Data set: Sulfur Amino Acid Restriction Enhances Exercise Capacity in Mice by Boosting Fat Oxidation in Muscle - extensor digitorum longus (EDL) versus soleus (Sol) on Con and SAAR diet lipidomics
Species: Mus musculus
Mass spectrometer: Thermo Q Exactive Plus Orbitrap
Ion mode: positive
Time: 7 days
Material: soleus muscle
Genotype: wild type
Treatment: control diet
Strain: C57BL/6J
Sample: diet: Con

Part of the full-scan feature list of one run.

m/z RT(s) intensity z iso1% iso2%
339.344 1105 1.9e6 - - -
936.764 1105 7.3e5 1 61 -
893.721 1105 4.7e5 - - -
724.644 1106 2.1e6 1 47 11
958.842 1106 1.7e6 1 63 -
844.737 1106 9.4e5 1 56 -
972.858 1106 9.4e5 1 69 -
300.232 1106 4.8e5 - - -
902.779 1106 4.0e5 - - -
419.242 1106 2.7e5 - - -
269.226 1106 2.7e5 - - -
797.687 1107 8.1e5 - - -
901.682 1107 7.4e5 1 54 -
971.845 1107 6.9e5 - - -
479.392 1107 6.9e5 - - -
988.787 1107 6.7e5 1 63 -
613.271 1107 3.0e5 - - -
965.776 1107 2.5e5 - - -
394.221 1109 2.1e6 - - -
376.211 1109 1.9e6 1 22 -
418.258 1109 1.6e6 - - -
436.268 1109 1.1e6 1 24 -
484.268 1109 8.1e5 1 31 -
862.692 1109 7.8e5 1 66 -
934.841 1109 6.4e5 1 68 -
869.799 1109 6.4e5 - - -
791.732 1109 4.4e5 - - -
251.164 1109 4.0e5 - - -
399.177 1109 4.0e5 - - -
832.882 1109 3.8e5 1 66 -
451.487 1109 3.7e5 - - -
998.874 1109 3.4e5 - - -
314.247 1109 3.3e5 - - -
840.698 1109 3.2e5 - - -
858.719 1109 3.0e5 - - -
929.792 1109 2.6e5 - - -
600.556 1109 2.6e5 - - -
858.753 1110 1.5e6 1 60 -
478.316 1110 1.2e6 - - -
744.697 1110 1.0e6 - - -
984.857 1110 7.2e5 1 79 -
793.630 1110 6.2e5 1 60 -
962.780 1110 4.5e5 1 67 -
892.723 1110 4.0e5 - - -
642.307 1110 2.5e5 - - -
870.753 1112 9.6e5 1 54 -
466.258 1112 6.9e5 - - -
654.602 1112 4.2e5 - - -
960.857 1113 8.0e5 1 49 -
782.722 1113 7.9e5 1 57 -
540.534 1113 7.3e5 - - -
607.493 1113 7.2e5 - - -
918.740 1113 4.8e5 - - -
465.502 1113 4.1e5 - - -
911.809 1113 3.9e5 - - -
796.739 1113 3.5e5 - - -
743.616 1113 2.7e5 - - -
572.539 1114 1.8e6 1 45 -
808.703 1114 5.3e5 - - -
878.779 1114 4.0e5 1 58 -
951.881 1114 3.9e5 - - -
908.825 1114 3.5e5 - - -
911.730 1114 2.6e5 - - -
808.739 1116 2.2e6 1 52 16
641.478 1116 2.1e6 1 46 -
826.668 1116 1.0e6 1 63 -
822.752 1116 1.0e6 - - -
833.584 1116 6.7e5 - - -
813.405 1116 6.5e5 - - -
702.648 1116 6.2e5 - - -
766.775 1116 6.2e5 - - -
598.576 1116 5.3e5 - - -
919.737 1116 5.0e5 - - -
581.549 1116 4.4e5 - - -
718.644 1116 3.8e5 - - -
685.517 1116 3.6e5 - - -
617.456 1116 3.2e5 - - -
409.382 1116 2.9e5 - - -
749.830 1116 2.6e5 - - -
508.349 1116 2.6e5 - - -
891.696 1117 2.1e6 1 58 20
713.549 1117 2.0e6 1 51 -
603.440 1117 1.7e6 1 50 -
645.487 1117 1.7e6 1 63 -
854.701 1117 1.5e6 1 62 64
441.299 1117 1.1e6 - - -
884.712 1117 1.1e6 1 70 31
399.252 1117 1.1e6 1 32 -
811.916 1117 1.0e6 1 70 -
926.720 1117 1.0e6 1 69 -
671.502 1117 1.0e6 1 54 -
523.377 1117 9.6e5 1 35 -
331.189 1117 9.3e5 - - -
591.440 1117 9.2e5 1 37 -
455.315 1117 9.1e5 1 43 -
659.502 1117 7.9e5 1 58 -
936.742 1117 7.6e5 1 55 -
777.616 1117 7.6e5 1 64 -
263.127 1117 6.5e5 - - -
968.910 1117 6.5e5 1 72 -
373.236 1117 6.4e5 - - -
699.533 1117 6.1e5 1 72 -
922.729 1117 6.0e5 1 64 -
251.127 1117 5.3e5 - - -
739.565 1117 5.2e5 - - -
905.713 1117 4.9e5 1 74 -
507.346 1117 4.6e5 - - -
763.603 1117 4.6e5 - - -
940.738 1117 4.5e5 - - -
599.554 1117 4.5e5 - - -
319.190 1117 4.2e5 - - -
481.330 1117 4.2e5 - - -
549.393 1117 4.1e5 - - -
477.445 1117 3.6e5 - - -
631.472 1117 3.5e5 - - -
259.241 1117 3.3e5 - - -
760.718 1117 3.2e5 - - -
589.424 1117 3.1e5 - - -
819.643 1117 2.9e5 - - -
742.717 1117 2.8e5 - - -
467.315 1119 1.7e6 1 27 -
535.377 1119 1.5e6 1 43 -
577.424 1119 1.5e6 1 34 -
920.825 1119 1.3e6 1 61 -
575.409 1119 5.0e5 - - -
327.304 1119 4.8e5 - - -
619.638 1119 4.2e5 - - -
910.726 1119 4.1e5 - - -
612.591 1119 4.1e5 - - -
706.742 1119 4.0e5 - - -
939.782 1119 3.7e5 - - -
387.252 1119 3.5e5 - - -
465.393 1119 3.2e5 - - -
395.366 1119 3.2e5 - - -
820.736 1120 2.0e6 1 57 -
509.362 1120 1.0e6 1 37 -
813.385 1120 5.7e5 1 58 -
842.665 1120 5.7e5 1 57 -
545.507 1120 4.4e5 - - -
688.633 1120 3.6e5 - - -
663.639 1120 2.6e5 - - -
521.455 1120 2.5e5 - - -
665.459 1121 2.0e6 - - -
760.585 1121 1.7e6 - - -
681.482 1121 1.3e6 - - -
786.600 1121 1.1e6 - - -
611.456 1121 9.3e5 1 44 -
759.522 1121 7.7e5 1 68 -
826.690 1121 7.5e5 1 51 -
834.718 1121 7.4e5 1 46 -
805.701 1121 4.3e5 - - -
779.592 1121 4.2e5 - - -
714.658 1121 2.9e5 - - -
590.426 1121 2.8e5 - - -
903.781 1121 2.6e5 - - -
769.631 1123 8.7e5 1 51 -
850.775 1123 4.2e5 - - -
905.798 1123 3.0e5 - - -
884.768 1124 7.2e5 1 80 -
726.659 1124 6.0e5 1 67 -
896.769 1124 5.0e5 1 66 -
888.707 1124 4.9e5 1 73 -
535.883 1124 2.5e5 - - -
860.733 1126 6.8e5 1 54 -
550.591 1126 6.7e5 - - -
963.841 1126 3.8e5 - - -
748.827 1126 3.7e5 - - -
931.812 1126 2.7e5 - - -
519.440 1127 1.2e6 1 31 -
910.784 1127 1.1e6 1 59 -
832.738 1127 7.2e5 - - -
944.754 1127 5.9e5 1 62 -
720.758 1127 5.6e5 1 60 -
650.680 1127 5.4e5 - - -
964.795 1127 4.1e5 1 45 -
491.409 1127 4.0e5 - - -
633.653 1127 3.7e5 1 51 -
789.983 1127 3.4e5 - - -
767.779 1127 3.2e5 - - -
905.762 1127 2.8e5 - - -
869.662 1127 2.7e5 - - -
811.703 1127 2.6e5 - - -
795.645 1128 2.2e6 1 50 13
845.661 1128 6.0e5 1 63 -
395.225 1128 4.5e5 - - -
865.552 1128 4.4e5 - - -
919.598 1128 3.3e5 - - -
613.270 1128 2.6e5 - - -
440.267 1128 2.5e5 - - -
783.671 1130 1.5e6 - - -
852.706 1130 1.1e6 1 52 -
526.315 1130 3.3e5 - - -
626.587 1130 3.0e5 - - -
567.513 1131 9.2e5 - - -
556.508 1131 7.1e5 1 54 -
573.487 1131 5.6e5 1 40 -
570.545 1131 5.2e5 - - -
734.774 1131 4.8e5 - - -
539.481 1131 4.4e5 - - -
419.261 1131 4.3e5 - - -
592.508 1131 4.2e5 1 50 -
986.874 1131 3.5e5 1 74 -
748.682 1131 3.4e5 - - -
642.305 1131 2.6e5 - - -
584.560 1133 1.0e6 1 40 -
871.677 1133 8.3e5 1 54 -
914.722 1133 7.7e5 1 63 -
922.784 1133 6.8e5 1 65 -
798.691 1133 4.1e5 - - -
584.540 1133 3.9e5 - - -
874.929 1133 3.3e5 - - -
742.718 1133 2.7e5 - - -
962.873 1133 2.7e5 1 59 -
929.714 1134 1.2e6 1 58 -
784.675 1134 8.1e5 - - -
570.523 1134 5.1e5 - - -
817.455 1134 4.7e5 1 52 -
872.732 1134 3.6e5 - - -
837.636 1134 3.0e5 - - -
947.743 1134 2.7e5 - - -
655.493 1135 2.5e6 1 47 12
920.752 1135 1.9e6 1 62 26
553.497 1135 1.4e6 1 34 -
870.734 1135 4.9e5 - - -
856.701 1135 2.9e5 - - -
810.754 1137 2.0e6 1 55 22
878.722 1137 1.7e6 1 53 -
936.800 1137 1.2e6 1 68 -
824.769 1137 9.5e5 1 56 -
858.753 1137 8.3e5 - - -
545.456 1137 7.3e5 - - -
796.738 1137 6.5e5 1 42 -
762.841 1137 4.3e5 1 61 -
761.695 1137 4.0e5 - - -
815.969 1137 3.9e5 - - -
430.375 1137 3.4e5 - - -
479.319 1137 3.4e5 - - -
931.777 1137 3.2e5 - - -
739.703 1137 2.9e5 - - -
369.351 1137 2.9e5 - - -
814.775 1137 2.8e5 - - -
940.737 1138 1.3e6 1 65 -
492.404 1138 7.8e5 - - -
258.278 1138 6.1e5 - - -
897.692 1138 5.8e5 - - -
882.716 1138 5.3e5 - - -
791.732 1138 5.2e5 - - -
836.733 1138 4.7e5 1 68 -
777.717 1138 4.4e5 - - -
906.810 1138 3.4e5 - - -
735.777 1138 3.1e5 - - -
523.471 1138 3.0e5 - - -
771.646 1140 6.7e5 1 44 -
974.815 1140 4.7e5 - - -
841.949 1140 3.5e5 1 54 -
467.409 1140 3.3e5 - - -
946.768 1141 1.3e6 1 66 -
495.440 1141 8.9e5 1 36 -
799.679 1141 7.3e5 1 38 -
808.738 1141 5.0e5 - - -
479.518 1141 4.8e5 - - -
908.751 1141 4.2e5 - - -
929.825 1141 4.0e5 - - -
279.158 1141 4.0e5 - - -
970.806 1141 3.3e5 - - -
550.555 1141 3.2e5 - - -
496.544 1141 2.7e5 - - -
767.372 1141 2.6e5 - - -
880.758 1141 2.6e5 - - -
787.747 1142 2.0e6 1 22 -
775.711 1142 2.0e6 - - -
758.712 1142 1.8e6 1 56 -
493.424 1142 1.0e6 1 30 -
948.800 1142 8.3e5 1 80 -
843.505 1142 5.5e5 1 57 -
898.696 1142 4.6e5 - - -
647.669 1142 3.0e5 - - -
665.699 1142 2.9e5 - - -
797.661 1144 1.6e6 1 53 -
774.734 1144 9.1e5 - - -
549.487 1144 8.9e5 1 53 -
904.736 1144 6.9e5 1 74 -
568.565 1144 5.4e5 - - -
908.732 1144 5.3e5 1 57 -
792.004 1144 5.2e5 - - -
756.697 1144 4.2e5 - - -
826.698 1144 4.0e5 - - -
510.560 1144 3.8e5 - - -
748.790 1144 3.7e5 - - -
533.528 1144 3.1e5 - - -
572.474 1144 3.0e5 - - -
834.754 1145 1.1e6 - - -
793.420 1145 8.6e5 1 57 -
493.533 1145 3.9e5 - - -
864.764 1146 1.2e6 1 75 -
906.774 1146 5.6e5 1 61 -
791.985 1146 5.0e5 - - -
930.751 1146 3.5e5 1 93 -
661.684 1146 2.9e5 - - -
880.737 1148 2.2e6 1 56 -
896.769 1148 2.0e6 - - -
873.691 1148 1.3e6 1 69 -
962.815 1148 1.3e6 1 80 -
754.690 1148 1.2e6 1 47 -
575.503 1148 1.2e6 1 40 -
669.509 1148 1.0e6 1 59 -
571.471 1148 7.4e5 - - -
933.762 1148 7.2e5 1 64 -
766.777 1148 6.4e5 - - -
776.713 1148 5.8e5 - - -
851.710 1148 5.2e5 - - -
869.557 1148 4.8e5 1 57 -
941.825 1148 4.2e5 - - -
800.758 1148 3.6e5 - - -
604.496 1148 2.5e5 - - -
966.752 1149 2.3e6 1 60 -
519.440 1149 1.2e6 1 43 -
691.014 1149 4.4e5 - - -
738.744 1149 3.6e5 - - -
975.819 1149 3.5e5 - - -
781.757 1149 3.0e5 - - -
666.686 1149 2.8e5 - - -
859.747 1151 2.3e6 1 42 10
823.677 1151 1.9e6 1 63 18
884.752 1151 1.6e6 1 31 -
819.474 1151 1.2e6 1 56 -
861.772 1151 1.1e6 - - -
632.527 1151 9.7e5 - - -
801.695 1151 6.8e5 - - -
923.770 1151 6.6e5 - - -
932.787 1151 6.2e5 - - -
753.763 1151 6.1e5 - - -
933.793 1151 5.9e5 - - -
928.795 1151 4.7e5 - - -
946.805 1151 4.5e5 1 68 -
749.793 1151 3.1e5 - - -
732.661 1151 2.5e5 - - -
817.979 1152 1.2e6 1 62 -
597.487 1152 9.3e5 1 39 -
867.926 1152 3.0e5 - - -
684.658 1152 2.9e5 - - -
899.709 1153 9.0e5 1 78 -
845.531 1153 7.4e5 - - -
745.700 1153 6.8e5 - - -
644.560 1153 5.4e5 - - -
762.805 1153 4.2e5 1 54 -
819.460 1153 4.1e5 - - -
978.848 1155 2.5e6 - - -
898.763 1155 1.4e6 - - -
922.787 1155 9.2e5 - - -
783.773 1155 8.5e5 - - -
884.731 1155 6.0e5 - - -
601.518 1155 4.0e5 - - -
624.639 1155 3.9e5 - - -
959.779 1155 3.7e5 - - -
966.810 1155 3.2e5 - - -
311.257 1155 2.8e5 - - -
692.726 1155 2.8e5 - - -
976.832 1156 1.4e6 1 80 -
843.952 1156 1.4e6 1 61 -
988.833 1156 8.3e5 1 74 -
545.455 1156 6.0e5 1 52 -
972.822 1156 5.7e5 - - -
633.530 1156 4.3e5 - - -
945.827 1156 3.5e5 - - -
909.763 1158 2.1e6 1 66 -
950.794 1158 1.8e6 1 81 -
849.691 1158 1.8e6 1 68 25
992.769 1158 1.4e6 1 69 -
827.710 1158 1.1e6 1 54 -
958.803 1158 8.8e5 1 55 -
886.766 1158 8.5e5 - - -
968.824 1158 6.6e5 - - -
954.811 1158 5.8e5 - - -
754.738 1158 5.6e5 - - -
524.575 1158 2.7e5 - - -
845.518 1159 1.4e6 1 60 -
863.692 1159 1.1e6 1 72 26
817.757 1159 2.7e5 - - -
852.798 1160 1.9e6 1 52 -
571.471 1160 5.9e5 1 45 -
834.601 1160 2.9e5 - - -
906.751 1162 1.7e6 1 68 -
932.770 1162 1.2e6 1 58 -
912.802 1162 1.2e6 - - -
942.810 1162 1.2e6 1 54 -
600.505 1162 1.0e6 - - -
619.515 1162 7.0e5 - - -
637.623 1162 5.2e5 - - -
824.767 1162 5.0e5 - - -
495.440 1162 4.9e5 - - -
848.665 1162 3.6e5 - - -
875.707 1163 1.8e6 1 72 -
853.727 1163 1.7e6 1 59 -
869.938 1163 1.5e6 - - -
836.770 1163 8.3e5 1 51 -
984.819 1163 5.5e5 - - -
794.006 1163 4.7e5 - - -
337.273 1163 4.1e5 - - -
776.823 1163 3.8e5 - - -
